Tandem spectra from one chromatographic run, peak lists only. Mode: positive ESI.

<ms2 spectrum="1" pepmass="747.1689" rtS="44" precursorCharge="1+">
<mz>80.1271 98.5661 100.1940 115.7018 131.5738 154.7596 158.6310 217.3137 264.6305 365.1037 527.1589 689.2114</mz>
<h>6 6 6 8 6 6 5 6 6 13 79 100</h>
</ms2>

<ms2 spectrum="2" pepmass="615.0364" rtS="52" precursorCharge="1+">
<mz>84.9604 98.9759 116.9863 124.9910 127.0068 143.0017 144.9803 145.0166 161.0120 165.9510 186.9918 187.0061 205.0020 211.0282 223.0122 229.0371 230.9808 248.9912 255.0170 267.0015 273.0266 317.0186 318.9971 337.0068 361.0068 386.9871 404.9966 423.0071</mz>
<h>21 33 18 52 6 96 7 9 43 7 45 8 90 16 36 6 10 86 17 38 9 24 10 7 20 8 100 59</h>
</ms2>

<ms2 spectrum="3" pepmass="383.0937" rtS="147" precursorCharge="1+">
<mz>185.0420 221.0422 279.8401 374.0582 383.0923</mz>
<h>22 14 2 3 100</h>
</ms2>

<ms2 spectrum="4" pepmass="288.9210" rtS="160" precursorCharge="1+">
<mz>90.9771 172.1205 189.1274 190.1307 199.1315 200.1150 218.1257 220.9347 237.9081 258.1488 259.1521</mz>
<h>18 5 5 13 5 13 15 7 9 7 100</h>
</ms2>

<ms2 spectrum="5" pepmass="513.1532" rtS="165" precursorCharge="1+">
<mz>111.1170 115.8537 181.0497 182.0531 201.1278 214.0986 219.1383 221.8583 229.1219 233.1169 235.1227 247.1322 265.1438 364.9044 381.4176 513.1573</mz>
<h>5 4 26 16 30 6 12 4 36 8 4 36 32 5 4 100</h>
</ms2>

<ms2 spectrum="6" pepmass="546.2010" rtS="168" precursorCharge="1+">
<mz>120.9958 122.0434 138.0219 140.0683 187.1120 199.1117 201.1278 209.0807 217.1216 229.1223 230.1299 233.1177 245.1176 366.1074 384.1193</mz>
<h>7 5 16 100 7 27 8 9 6 48 59 7 6 4 4</h>
</ms2>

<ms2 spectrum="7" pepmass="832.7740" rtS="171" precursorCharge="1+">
<mz>177.0546 178.0576 191.0703 195.0651 209.0809 210.0842 211.0861 426.1284 427.1244 429.1366</mz>
<h>12 4 4 9 100 38 14 7 6 24</h>
</ms2>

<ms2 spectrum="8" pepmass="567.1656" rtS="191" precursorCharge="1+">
<mz>144.9871 195.0651 237.0345 255.0602 273.0711 567.1664</mz>
<h>5 6 7 100 19 13</h>
</ms2>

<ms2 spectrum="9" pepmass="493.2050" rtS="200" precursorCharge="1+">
<mz>97.0289 185.0421 195.0647 213.1278 249.1486 271.1305 405.1885 433.1832 493.2050</mz>
<h>8 7 8 6 16 5 6 100 18</h>
</ms2>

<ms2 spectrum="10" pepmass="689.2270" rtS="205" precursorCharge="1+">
<mz>161.0598 229.8979 265.1091 327.1614 387.1789 450.1359 451.1437 529.0753 689.2260</mz>
<h>4 5 7 5 22 11 100 4 87</h>
</ms2>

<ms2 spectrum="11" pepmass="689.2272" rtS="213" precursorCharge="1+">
<mz>265.1072 387.1808 451.1434 625.1752 657.2009</mz>
<h>7 14 100 45 20</h>
</ms2>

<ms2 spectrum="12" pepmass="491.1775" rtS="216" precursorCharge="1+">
<mz>133.0650 177.0548 195.0653 251.1047 254.1272 255.1356 269.1162 311.1256 329.1206 417.1884 431.1660</mz>
<h>8 16 57 8 5 8 5 8 6 100 7</h>
</ms2>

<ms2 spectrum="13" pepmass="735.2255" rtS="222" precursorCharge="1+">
<mz>97.0289 173.0578 181.0501 195.0656 217.0473 255.1818 259.0577 289.0690 361.0893 485.4626 539.1498 619.7867 705.2170 735.2250</mz>
<h>1 3 4 2 26 1 4 4 24 1 2 1 5 100</h>
</ms2>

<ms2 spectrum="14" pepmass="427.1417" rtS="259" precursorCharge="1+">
<mz>105.0702 133.0649 161.0597 189.0546 193.0859 203.0679 207.0652 221.0808</mz>
<h>7 16 100 17 8 6 11 79</h>
</ms2>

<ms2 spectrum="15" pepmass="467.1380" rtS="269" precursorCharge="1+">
<mz>95.0858 145.1010 159.1162 161.1319 197.0206 201.1634 203.0675 229.0471 231.0250 231.0625 259.0570 261.0731 263.0879 359.0869 411.1020 423.1452 435.1073 439.0963</mz>
<h>5 5 6 4 22 10 10 100 5 4 13 49 7 7 6 11 16 9</h>
</ms2>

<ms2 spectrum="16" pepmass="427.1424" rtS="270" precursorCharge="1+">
<mz>105.0704 133.0651 159.0441 161.0598 189.0546 191.0703 193.0859 207.0655 221.0451 221.0808 427.1387</mz>
<h>7 17 5 100 17 13 9 12 6 76 8</h>
</ms2>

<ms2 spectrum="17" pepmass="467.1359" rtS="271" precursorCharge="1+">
<mz>197.0210 198.0288 229.0472 261.0734 359.0889 391.1151 435.1051</mz>
<h>22 11 100 24 12 9 6</h>
</ms2>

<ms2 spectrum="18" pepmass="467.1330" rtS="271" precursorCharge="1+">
<mz>197.0210 198.0287 229.0471 261.0732 359.0889 391.1152 435.1064 439.1368</mz>
<h>20 28 100 29 11 10 9 5</h>
</ms2>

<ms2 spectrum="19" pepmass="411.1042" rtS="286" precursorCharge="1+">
<mz>187.0384 189.0544 191.0338 192.0424 193.0498 205.0495 206.0571 207.0649 219.0656 235.0759 263.0706 273.0548 277.0848 291.0647 301.0500 305.0815 319.0604 323.0911 329.0440 333.0765 347.0549 347.0919 351.0877 361.0697 365.0660 379.0800 393.0967 411.1034</mz>
<h>8 15 13 10 19 73 32 9 9 13 28 15 9 50 15 25 56 11 23 34 35 10 30 38 10 24 100 26</h>
</ms2>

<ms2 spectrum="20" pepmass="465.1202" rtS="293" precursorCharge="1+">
<mz>172.0130 205.0508 228.0395 229.0472 231.0263 232.0341 259.0212 259.0571 260.0294 421.1256 433.0886 465.1158</mz>
<h>60 4 8 3 17 32 3 9 11 4 8 100</h>
</ms2>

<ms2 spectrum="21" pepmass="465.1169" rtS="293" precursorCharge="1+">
<mz>172.0130 205.0499 228.0394 231.0262 232.0340 259.0585 260.0289 377.0638 433.0904 437.0809 465.1159</mz>
<h>100 7 8 18 62 8 21 5 7 10 78</h>
</ms2>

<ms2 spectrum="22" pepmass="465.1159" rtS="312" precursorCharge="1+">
<mz>201.0522 215.0682 216.0755 217.0838 228.0390 229.0470 245.0414 245.0770 259.0578 260.0654 261.0732 389.1004 401.0615 421.1247 433.0885 465.1156</mz>
<h>3 2 9 3 26 46 6 4 2 47 12 4 3 10 19 100</h>
</ms2>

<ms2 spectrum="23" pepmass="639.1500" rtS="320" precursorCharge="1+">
<mz>227.0313 228.0394 229.0471 418.8121 433.0908 609.4569</mz>
<h>63 74 100 6 11 6</h>
</ms2>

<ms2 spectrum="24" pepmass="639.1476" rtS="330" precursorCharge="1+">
<mz>227.0313 228.0391 229.0470 229.0691 433.0904 434.0954</mz>
<h>64 86 100 5 19 7</h>
</ms2>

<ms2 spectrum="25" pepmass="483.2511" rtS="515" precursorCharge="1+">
<mz>240.2316 253.1197 483.2482</mz>
<h>15 100 13</h>
</ms2>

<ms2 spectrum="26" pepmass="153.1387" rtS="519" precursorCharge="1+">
<mz>79.9972 89.0025 98.0078 100.0149 101.0113 112.0182 112.0873 117.9598 118.9678 135.9700 140.9756 153.1386</mz>
<h>2 17 5 2 3 6 1 8 1 3 2 100</h>
</ms2>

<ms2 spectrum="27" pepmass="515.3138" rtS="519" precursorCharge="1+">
<mz>185.1328 213.1272 235.1092 295.1302 515.3147</mz>
<h>10 26 36 100 13</h>
</ms2>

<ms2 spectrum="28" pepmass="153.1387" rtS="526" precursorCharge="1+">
<mz>79.9973 88.0048 89.0025 98.0077 100.0148 101.0118 112.0183 112.0870 117.9597 118.9679 135.9700 140.9754 153.1386</mz>
<h>1 1 14 3 2 3 5 1 7 1 3 2 100</h>
</ms2>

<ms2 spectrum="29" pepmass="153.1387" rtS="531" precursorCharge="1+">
<mz>79.9971 88.0046 89.0025 98.0077 100.0146 101.0118 112.0182 112.0873 117.9598 118.9676 125.0820 135.9700 140.9755 153.1386</mz>
<h>1 1 12 4 2 3 4 1 6 1 1 2 2 100</h>
</ms2>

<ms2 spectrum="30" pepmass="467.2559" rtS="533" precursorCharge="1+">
<mz>237.1248 253.1196 467.2552</mz>
<h>100 24 35</h>
</ms2>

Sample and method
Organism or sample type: Stachytarpheta cayennensis
Acquired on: Q Exactive
Latitude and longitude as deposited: 21.63 N, 158.04 W
Method: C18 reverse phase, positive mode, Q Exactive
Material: plant
Extract: methanol-water (4:1)
Data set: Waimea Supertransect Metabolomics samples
